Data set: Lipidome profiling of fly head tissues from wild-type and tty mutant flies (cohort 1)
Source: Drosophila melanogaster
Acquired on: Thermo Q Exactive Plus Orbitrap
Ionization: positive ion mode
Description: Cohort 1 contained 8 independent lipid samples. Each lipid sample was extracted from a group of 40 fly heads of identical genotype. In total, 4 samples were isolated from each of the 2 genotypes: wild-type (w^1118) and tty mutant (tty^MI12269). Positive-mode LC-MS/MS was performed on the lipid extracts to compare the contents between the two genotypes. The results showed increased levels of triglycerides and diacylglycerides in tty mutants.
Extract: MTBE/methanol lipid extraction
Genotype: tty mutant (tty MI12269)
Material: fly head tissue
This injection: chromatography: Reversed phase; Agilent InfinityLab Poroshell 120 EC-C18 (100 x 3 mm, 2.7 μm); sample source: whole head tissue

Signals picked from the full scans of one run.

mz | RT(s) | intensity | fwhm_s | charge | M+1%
437.362 | 747 | 6.8e4 | 10 | - | -
831.557 | 747 | 6.0e5 | 13 | 1 | 28
843.557 | 747 | 3.9e5 | 13 | 1 | 26
633.487 | 747 | 3.3e5 | 10 | 1 | 23
753.526 | 747 | 2.3e5 | 17 | - | -
613.470 | 747 | 1.6e5 | 9 | 1 | 38
834.593 | 747 | 1.5e5 | 5 | - | -
730.502 | 747 | 1.4e5 | 15 | - | -
847.603 | 747 | 1.1e5 | 13 | - | -
726.543 | 747 | 9.6e4 | 9 | - | -
407.283 | 747 | 9.2e4 | 27 | - | -
901.344 | 747 | 7.9e4 | 12 | - | -
603.359 | 747 | 7.4e4 | 5 | - | -
520.436 | 748 | 6.4e5 | 18 | - | -
792.574 | 748 | 6.3e5 | 7 | 1 | 53
506.457 | 748 | 5.9e5 | 10 | 1 | 36
692.512 | 748 | 4.0e5 | 13 | 1 | 18
906.606 | 748 | 3.0e5 | 12 | - | -
369.336 | 748 | 2.7e5 | 13 | 1 | 27
478.368 | 748 | 2.5e5 | 13 | - | -
824.536 | 748 | 1.8e5 | 8 | - | -
770.502 | 748 | 1.7e5 | 12 | - | -
327.008 | 748 | 1.7e5 | 27 | - | -
579.293 | 748 | 1.3e5 | 16 | - | -
875.611 | 748 | 1.1e5 | 5 | - | -
359.294 | 748 | 8.9e4 | 15 | - | -
890.575 | 748 | 8.4e4 | 15 | - | -
407.166 | 748 | 1.9e5 | 16 | - | -
763.495 | 748 | 1.9e5 | 16 | - | -
962.668 | 748 | 1.6e5 | 12 | - | -
372.383 | 748 | 1.2e5 | 6 | - | -
307.248 | 748 | 1.0e5 | 49 | - | -
918.371 | 748 | 8.9e4 | 12 | - | -
368.264 | 748 | 7.0e4 | 7 | - | -
563.503 | 749 | 6.9e5 | 15 | 1 | 44
834.622 | 749 | 2.1e5 | 7 | - | -
722.505 | 749 | 1.7e5 | 2 | - | -
510.488 | 749 | 1.1e5 | 10 | - | -
311.258 | 749 | 1.0e5 | 5 | - | -
575.550 | 749 | 2.7e5 | 11 | - | -
465.377 | 749 | 2.5e5 | 17 | - | -
488.446 | 749 | 2.4e5 | 10 | 1 | 33
907.609 | 749 | 2.0e5 | 11 | - | -
899.504 | 749 | 1.5e5 | 11 | 1 | 48
848.637 | 749 | 1.3e5 | 9 | 1 | 86
778.558 | 749 | 1.2e5 | 6 | - | -
745.941 | 749 | 1.0e5 | 8 | - | -
551.425 | 749 | 8.3e4 | 9 | - | -
799.531 | 750 | 7.3e4 | 15 | - | -
842.553 | 750 | 7.2e5 | 13 | - | -
752.522 | 750 | 5.5e5 | 16 | - | -
775.559 | 750 | 5.2e5 | 8 | 1 | 48
769.499 | 750 | 3.8e5 | 12 | - | -
804.593 | 750 | 1.1e5 | 7 | - | -
653.518 | 750 | 1.1e5 | 11 | - | -
385.367 | 750 | 1.0e5 | 13 | - | -
845.638 | 750 | 9.4e4 | 9 | 1 | 61
391.299 | 750 | 9.3e4 | 6 | - | -
379.357 | 750 | 8.3e4 | 11 | - | -
963.672 | 750 | 7.8e4 | 13 | - | -
949.656 | 750 | 7.5e4 | 8 | - | -
672.459 | 750 | 7.2e4 | 3 | - | -
352.357 | 751 | 2.1e5 | 9 | - | -
576.554 | 751 | 1.2e5 | 9 | - | -
835.624 | 751 | 1.1e5 | 8 | - | -
670.525 | 751 | 5.3e5 | 9 | 1 | 46
752.543 | 751 | 2.0e5 | 12 | 1 | 61
428.891 | 751 | 1.5e5 | 25 | - | -
335.331 | 751 | 1.1e5 | 21 | - | -
640.587 | 751 | 8.7e4 | 13 | - | -
759.587 | 752 | 7.9e5 | 10 | 1 | 43
696.399 | 752 | 6.6e5 | 9 | 2 | 67
736.435 | 752 | 4.9e5 | 13 | 2 | 71
767.552 | 752 | 2.2e5 | 12 | - | -
803.590 | 752 | 1.7e5 | 10 | - | -
508.427 | 752 | 1.1e5 | 14 | - | -
508.472 | 752 | 9.9e4 | 8 | - | -
948.653 | 752 | 9.7e4 | 16 | - | -
621.496 | 752 | 8.2e4 | 9 | - | -
570.547 | 752 | 6.4e5 | 10 | 1 | 38
759.536 | 752 | 4.2e5 | 10 | - | -
740.521 | 752 | 3.2e5 | 19 | - | -
652.514 | 752 | 2.3e5 | 11 | - | -
634.389 | 752 | 1.9e5 | 9 | - | -
715.921 | 752 | 1.1e5 | 9 | - | -
722.505 | 752 | 8.7e4 | 3 | - | -
552.197 | 752 | 6.7e4 | 3 | - | -
339.289 | 753 | 1.2e5 | 19 | - | -
526.483 | 753 | 1.0e5 | 14 | - | -
459.424 | 753 | 8.9e4 | 17 | - | -
700.489 | 753 | 2.8e5 | 11 | - | -
316.321 | 753 | 6.6e4 | 9 | - | -
781.543 | 754 | 3.0e5 | 12 | 1 | 37
856.569 | 754 | 2.7e5 | 7 | 1 | 58
742.560 | 754 | 2.4e5 | 8 | 1 | 38
690.541 | 754 | 2.4e5 | 8 | - | -
626.215 | 754 | 2.1e5 | 10 | - | -
737.438 | 754 | 1.5e5 | 12 | - | -
758.579 | 754 | 1.3e5 | 9 | - | -
337.273 | 754 | 1.3e5 | 23 | - | -
686.182 | 754 | 1.1e5 | 9 | - | -
486.355 | 754 | 9.1e4 | 20 | - | -
829.562 | 754 | 4.1e5 | 12 | - | -
749.552 | 754 | 3.2e5 | 15 | 1 | 34
675.523 | 754 | 2.4e5 | 10 | 1 | 45
818.590 | 754 | 1.9e5 | 7 | - | -
444.404 | 754 | 1.1e5 | 31 | - | -
318.191 | 754 | 1.1e5 | 14 | - | -
351.362 | 754 | 9.0e4 | 7 | - | -
571.476 | 754 | 8.8e4 | 12 | - | -
526.447 | 754 | 7.2e4 | 9 | - | -
572.554 | 754 | 6.9e4 | 7 | - | -
648.459 | 755 | 6.1e5 | 13 | - | -
498.415 | 755 | 6.0e5 | 13 | - | -
755.556 | 755 | 1.5e5 | 10 | 1 | 46
719.531 | 755 | 1.4e5 | 10 | - | -
860.637 | 755 | 9.8e4 | 6 | - | -
375.304 | 755 | 9.5e4 | 11 | - | -
379.393 | 755 | 8.4e4 | 12 | - | -
859.579 | 755 | 7.9e4 | 11 | - | -
864.536 | 755 | 7.8e4 | 10 | - | -
597.488 | 755 | 7.7e4 | 9 | - | -
402.357 | 755 | 7.7e4 | 3 | - | -
403.232 | 755 | 7.7e4 | 14 | - | -
849.549 | 755 | 6.6e5 | 17 | - | -
413.341 | 755 | 1.4e5 | 7 | - | -
745.439 | 755 | 1.2e5 | 3 | - | -
710.517 | 755 | 9.7e4 | 9 | - | -
364.233 | 755 | 9.2e4 | 32 | - | -
735.516 | 755 | 6.5e4 | 6 | - | -
748.548 | 756 | 7.3e5 | 17 | - | -
811.533 | 756 | 7.0e5 | 12 | - | -
552.507 | 756 | 5.6e5 | 14 | - | -
798.563 | 756 | 5.2e5 | 12 | 1 | 48
731.531 | 756 | 4.1e5 | 10 | - | -
692.549 | 756 | 4.0e5 | 10 | 1 | 39
789.510 | 756 | 2.8e5 | 16 | - | -
595.566 | 756 | 2.0e5 | 7 | 1 | 47
594.860 | 756 | 1.6e5 | 10 | - | -
416.410 | 756 | 1.2e5 | 8 | - | -
819.593 | 756 | 1.1e5 | 7 | - | -
447.915 | 756 | 1.0e5 | 22 | - | -
451.378 | 756 | 9.6e4 | 15 | - | -
366.264 | 756 | 8.2e4 | 7 | - | -
514.447 | 756 | 7.1e4 | 5 | - | -
486.415 | 756 | 5.8e5 | 12 | 1 | 29
784.548 | 756 | 3.4e5 | 11 | 1 | 53
795.514 | 756 | 2.7e5 | 8 | 1 | 38
393.372 | 756 | 2.1e5 | 7 | - | -
431.179 | 756 | 2.0e5 | 9 | 1 | 34
701.492 | 756 | 1.2e5 | 11 | - | -
393.334 | 756 | 1.1e5 | 6 | - | -
751.507 | 756 | 1.1e5 | 15 | - | -
363.228 | 756 | 1.0e5 | 14 | - | -
577.556 | 756 | 1.0e5 | 7 | - | -
824.529 | 756 | 9.8e4 | 10 | 1 | 71
413.362 | 756 | 9.4e4 | 17 | - | -
900.507 | 756 | 7.1e4 | 4 | - | -
502.446 | 757 | 7.0e5 | 7 | 1 | 36
499.419 | 757 | 2.0e5 | 11 | - | -
789.574 | 757 | 1.4e5 | 12 | - | -
493.481 | 757 | 1.3e5 | 11 | - | -
779.561 | 757 | 1.2e5 | 11 | - | -
430.389 | 757 | 1.1e5 | 22 | - | -
706.502 | 757 | 8.8e4 | 6 | - | -
309.315 | 757 | 7.6e4 | 10 | - | -
442.389 | 757 | 6.7e4 | 7 | - | -
400.254 | 757 | 6.7e4 | 7 | - | -
433.331 | 757 | 6.6e5 | 13 | 1 | 28
788.508 | 757 | 5.6e5 | 15 | - | -
801.574 | 757 | 3.1e5 | 12 | 1 | 49
570.473 | 757 | 2.9e5 | 15 | - | -
544.494 | 757 | 1.7e5 | 8 | - | -
341.341 | 757 | 1.2e5 | 5 | - | -
627.215 | 757 | 1.1e5 | 11 | - | -
355.348 | 757 | 7.7e4 | 9 | - | -
388.329 | 757 | 7.7e4 | 6 | - | -
417.376 | 757 | 7.2e4 | 6 | - | -
479.371 | 758 | 4.1e5 | 11 | - | -
553.510 | 758 | 1.1e5 | 11 | - | -
429.430 | 758 | 9.2e4 | 16 | - | -
805.449 | 758 | 9.1e4 | 6 | - | -
541.353 | 758 | 8.8e4 | 13 | - | -
492.477 | 758 | 3.7e5 | 11 | - | -
655.478 | 758 | 2.4e5 | 12 | - | -
793.567 | 758 | 1.5e5 | 5 | - | -
365.136 | 758 | 9.2e4 | 4 | - | -
774.564 | 759 | 6.6e5 | 16 | - | -
387.325 | 759 | 3.2e5 | 9 | - | -
737.943 | 759 | 1.0e5 | 7 | - | -
580.529 | 759 | 1.0e5 | 9 | - | -
698.476 | 759 | 8.5e4 | 9 | 1 | 64
871.530 | 759 | 8.5e4 | 10 | - | -
1082.702 | 759 | 6.8e4 | 4 | - | -
775.531 | 759 | 7.3e5 | 15 | - | -
649.463 | 759 | 2.3e5 | 12 | - | -
750.504 | 759 | 2.2e5 | 9 | - | -
408.311 | 759 | 1.4e5 | 11 | - | -
615.486 | 759 | 9.7e4 | 12 | - | -
634.895 | 760 | 5.5e5 | 10 | 2 | 58
654.530 | 760 | 1.2e5 | 9 | - | -
495.345 | 760 | 7.0e4 | 4 | - | -
818.554 | 761 | 6.9e5 | 12 | 1 | 44
399.346 | 761 | 4.3e5 | 23 | - | -
464.446 | 761 | 4.2e5 | 9 | 1 | 35
644.402 | 761 | 2.2e5 | 8 | 2 | 79
723.517 | 761 | 1.3e5 | 11 | - | -
395.388 | 761 | 1.3e5 | 22 | - | -
480.374 | 761 | 1.2e5 | 11 | - | -
905.594 | 761 | 1.1e5 | 3 | - | -
674.547 | 761 | 9.9e4 | 8 | - | -
785.534 | 761 | 8.0e4 | 5 | - | -
824.483 | 761 | 7.7e4 | 7 | - | -
482.457 | 761 | 7.0e5 | 10 | 1 | 42
314.305 | 761 | 4.7e5 | 10 | 1 | 32
714.551 | 761 | 3.9e5 | 10 | 1 | 44
740.543 | 761 | 3.9e5 | 9 | 1 | 52
363.304 | 761 | 1.5e5 | 8 | - | -
843.579 | 761 | 1.4e5 | 9 | - | -
492.193 | 761 | 9.4e4 | 8 | - | -
887.647 | 761 | 9.3e4 | 8 | - | -
355.320 | 761 | 8.7e4 | 7 | - | -
445.367 | 761 | 8.3e4 | 15 | - | -
730.502 | 761 | 8.3e4 | 5 | - | -
897.595 | 762 | 2.4e5 | 11 | 1 | 48
319.260 | 762 | 1.6e5 | 9 | - | -
842.575 | 762 | 1.5e5 | 12 | - | -
740.502 | 762 | 1.1e5 | 6 | - | -
388.212 | 762 | 9.6e4 | 5 | - | -
682.525 | 762 | 9.2e4 | 5 | - | -
413.266 | 762 | 7.1e4 | 5 | - | -
775.568 | 762 | 3.3e5 | 15 | - | -
808.560 | 762 | 2.1e5 | 13 | - | -
759.475 | 762 | 1.7e5 | 12 | - | -
805.643 | 762 | 1.4e5 | 8 | - | -
418.425 | 762 | 1.2e5 | 7 | - | -
495.441 | 762 | 1.1e5 | 10 | - | -
690.552 | 763 | 7.1e5 | 11 | - | -
645.496 | 763 | 5.5e5 | 9 | 1 | 47
839.555 | 763 | 5.1e5 | 11 | - | -
801.941 | 763 | 2.4e5 | 9 | 1 | 46
790.540 | 763 | 2.3e5 | 4 | - | -
892.591 | 763 | 1.8e5 | 13 | 1 | 75
375.374 | 763 | 1.6e5 | 10 | - | -
367.227 | 763 | 1.4e5 | 8 | - | -
595.472 | 763 | 1.4e5 | 10 | - | -
400.350 | 763 | 1.3e5 | 19 | - | -
500.371 | 763 | 1.1e5 | 71 | - | -
705.116 | 763 | 9.6e4 | 8 | - | -
596.476 | 763 | 9.5e4 | 5 | - | -
342.364 | 763 | 8.3e4 | 6 | - | -
400.254 | 763 | 8.2e4 | 5 | - | -
663.507 | 763 | 5.0e5 | 10 | 1 | 35
431.352 | 763 | 1.0e5 | 4 | - | -
411.419 | 763 | 1.0e5 | 11 | - | -
1081.699 | 763 | 9.3e4 | 11 | - | -
569.305 | 763 | 6.9e4 | 3 | - | -
492.462 | 763 | 6.6e4 | 6 | - | -
673.544 | 764 | 4.0e5 | 9 | - | -
760.492 | 764 | 2.8e5 | 5 | 1 | 45
649.901 | 764 | 1.7e5 | 8 | 2 | 79
392.401 | 764 | 1.6e5 | 7 | - | -
367.357 | 764 | 1.1e5 | 8 | - | -
658.441 | 764 | 9.4e4 | 5 | - | -
820.959 | 764 | 7.8e4 | 5 | - | -
369.336 | 764 | 7.2e4 | 5 | - | -
929.585 | 764 | 6.6e4 | 5 | - | -
757.547 | 764 | 7.9e5 | 10 | 1 | 16
807.557 | 764 | 5.9e5 | 16 | - | -
776.519 | 764 | 4.6e5 | 8 | 1 | 59
812.540 | 764 | 3.9e5 | 21 | 1 | 48
501.390 | 764 | 1.5e5 | 6 | - | -
791.627 | 764 | 1.4e5 | 7 | - | -
407.388 | 764 | 1.2e5 | 9 | - | -
596.488 | 764 | 1.2e5 | 6 | - | -
548.613 | 764 | 9.9e4 | 7 | - | -
823.596 | 764 | 9.1e4 | 3 | - | -
806.646 | 764 | 8.9e4 | 4 | - | -
766.512 | 764 | 6.7e4 | 6 | - | -
534.452 | 764 | 6.5e4 | 4 | - | -
758.472 | 765 | 4.1e5 | 9 | - | -
395.349 | 765 | 3.8e5 | 7 | 1 | 25
691.555 | 765 | 3.0e5 | 8 | - | -
857.570 | 765 | 9.6e4 | 5 | - | -
742.478 | 765 | 9.5e4 | 9 | - | -
525.434 | 765 | 7.1e4 | 6 | - | -
616.538 | 765 | 6.4e4 | 4 | - | -
676.510 | 765 | 3.5e5 | 8 | - | -
802.444 | 765 | 2.2e5 | 9 | - | -
596.451 | 765 | 1.3e5 | 3 | - | -
308.279 | 765 | 1.2e5 | 9 | - | -
708.457 | 765 | 1.0e5 | 7 | - | -
551.294 | 765 | 9.4e4 | 9 | - | -
875.565 | 765 | 8.2e4 | 6 | - | -
424.297 | 765 | 7.5e4 | 5 | - | -
394.318 | 766 | 9.1e4 | 6 | - | -
652.448 | 766 | 7.6e4 | 4 | - | -
593.942 | 766 | 3.3e5 | 159 | 1 | 29
800.543 | 766 | 3.2e5 | 23 | 1 | 53
750.535 | 766 | 1.9e5 | 13 | - | -
635.901 | 766 | 1.7e5 | 4 | - | -
904.590 | 766 | 1.7e5 | 13 | 1 | 60
615.535 | 766 | 1.0e5 | 8 | - | -
656.481 | 766 | 1.0e5 | 10 | - | -
526.410 | 766 | 1.0e5 | 5 | - | -
568.355 | 766 | 7.5e4 | 4 | - | -
591.947 | 766 | 7.4e4 | 17 | - | -
694.529 | 767 | 3.8e5 | 12 | - | -
765.511 | 767 | 3.8e5 | 12 | - | -
374.399 | 767 | 3.8e5 | 9 | 1 | 38
339.362 | 767 | 2.2e5 | 7 | - | -
368.264 | 767 | 1.1e5 | 10 | - | -
494.493 | 767 | 8.8e4 | 7 | - | -
360.383 | 767 | 7.7e4 | 3 | - | -
744.543 | 767 | 3.8e5 | 8 | - | -
565.519 | 767 | 2.8e5 | 10 | 1 | 51
845.573 | 767 | 2.7e5 | 10 | - | -
868.591 | 767 | 2.6e5 | 11 | - | -
524.431 | 767 | 1.6e5 | 12 | - | -
533.356 | 767 | 1.3e5 | 7 | - | -
883.579 | 767 | 1.3e5 | 11 | - | -
771.514 | 767 | 1.2e5 | 8 | - | -
743.442 | 767 | 1.0e5 | 6 | - | -
486.356 | 767 | 9.7e4 | 7 | - | -
595.455 | 767 | 8.5e4 | 9 | - | -
602.492 | 767 | 8.5e4 | 4 | - | -
749.533 | 768 | 3.8e5 | 9 | - | -
825.549 | 768 | 1.9e5 | 14 | - | -
551.328 | 768 | 1.6e5 | 12 | - | -
769.497 | 768 | 1.6e5 | 6 | - | -
819.953 | 768 | 1.4e5 | 10 | 2 | 82
535.300 | 768 | 1.2e5 | 6 | - | -
729.024 | 768 | 1.1e5 | 4 | - | -
601.486 | 768 | 1.1e5 | 3 | - | -
340.321 | 768 | 8.7e4 | 11 | - | -
595.442 | 768 | 7.6e4 | 6 | - | -
636.403 | 768 | 7.2e4 | 4 | - | -
832.569 | 768 | 6.1e5 | 15 | 1 | 46
684.541 | 768 | 2.8e5 | 12 | 1 | 48
768.566 | 768 | 1.9e5 | 7 | - | -
777.575 | 769 | 1.9e5 | 10 | - | -
416.410 | 769 | 9.1e4 | 4 | - | -
521.456 | 769 | 4.8e5 | 11 | - | -
734.576 | 769 | 3.2e5 | 9 | 1 | 60
512.431 | 769 | 2.6e5 | 14 | - | -
508.472 | 769 | 2.5e5 | 11 | 1 | 33
892.982 | 769 | 2.3e5 | 6 | - | -
657.495 | 769 | 1.1e5 | 10 | - | -
879.622 | 770 | 3.0e5 | 7 | - | -
831.658 | 770 | 2.8e5 | 11 | - | -
828.575 | 770 | 2.8e5 | 4 | 1 | 62
758.449 | 770 | 2.5e5 | 4 | 2 | 59
533.858 | 770 | 1.5e5 | 4 | - | -
846.575 | 770 | 1.3e5 | 7 | - | -
684.457 | 770 | 4.9e5 | 9 | 1 | 39
760.547 | 770 | 4.1e5 | 6 | 1 | 49
731.164 | 770 | 1.8e5 | 8 | - | -
740.436 | 770 | 1.8e5 | 4 | - | -
848.573 | 770 | 1.5e5 | 6 | - | -
763.597 | 770 | 1.5e5 | 4 | - | -
505.386 | 770 | 1.3e5 | 16 | - | -
1065.704 | 770 | 1.1e5 | 7 | - | -
730.905 | 770 | 7.1e4 | 6 | - | -
844.569 | 771 | 6.2e5 | 9 | - | -
703.555 | 771 | 6.2e5 | 11 | - | -
828.574 | 771 | 3.5e5 | 12 | 1 | 50
591.535 | 771 | 2.3e5 | 15 | - | -
386.399 | 771 | 1.9e5 | 10 | - | -
893.482 | 771 | 1.8e5 | 6 | - | -
571.472 | 771 | 1.3e5 | 10 | - | -
356.279 | 771 | 1.0e5 | 5 | - | -
674.556 | 771 | 3.2e5 | 4 | 1 | 50
522.460 | 771 | 1.8e5 | 11 | - | -
412.415 | 771 | 1.5e5 | 12 | - | -
698.547 | 771 | 1.4e5 | 4 | - | -
490.462 | 771 | 1.2e5 | 4 | - | -
878.619 | 772 | 3.9e5 | 11 | - | -
741.527 | 772 | 2.2e5 | 7 | 2 | 108
847.568 | 772 | 1.6e5 | 13 | - | -
663.505 | 772 | 1.2e5 | 3 | - | -
679.539 | 772 | 7.5e5 | 8 | - | -
764.508 | 772 | 5.8e5 | 14 | - | -
811.954 | 772 | 5.4e5 | 8 | - | -
885.546 | 772 | 4.5e5 | 11 | 1 | 69
734.472 | 772 | 2.6e5 | 9 | 1 | 44
768.494 | 772 | 2.0e5 | 10 | - | -
513.434 | 772 | 1.8e5 | 8 | - | -
718.414 | 772 | 1.4e5 | 7 | - | -
521.443 | 772 | 1.2e5 | 8 | - | -
865.571 | 773 | 8.0e5 | 10 | - | -
802.535 | 773 | 6.4e5 | 9 | 1 | 51
766.538 | 773 | 2.3e5 | 17 | - | -
818.646 | 773 | 1.1e5 | 6 | - | -
521.431 | 773 | 9.9e4 | 6 | - | -
606.544 | 773 | 9.7e4 | 11 | - | -
681.544 | 773 | 9.4e4 | 5 | - | -
307.248 | 773 | 9.3e4 | 5 | - | -
308.279 | 773 | 8.6e4 | 3 | - | -
802.558 | 773 | 3.7e5 | 9 | - | -
572.489 | 773 | 1.8e5 | 15 | - | -
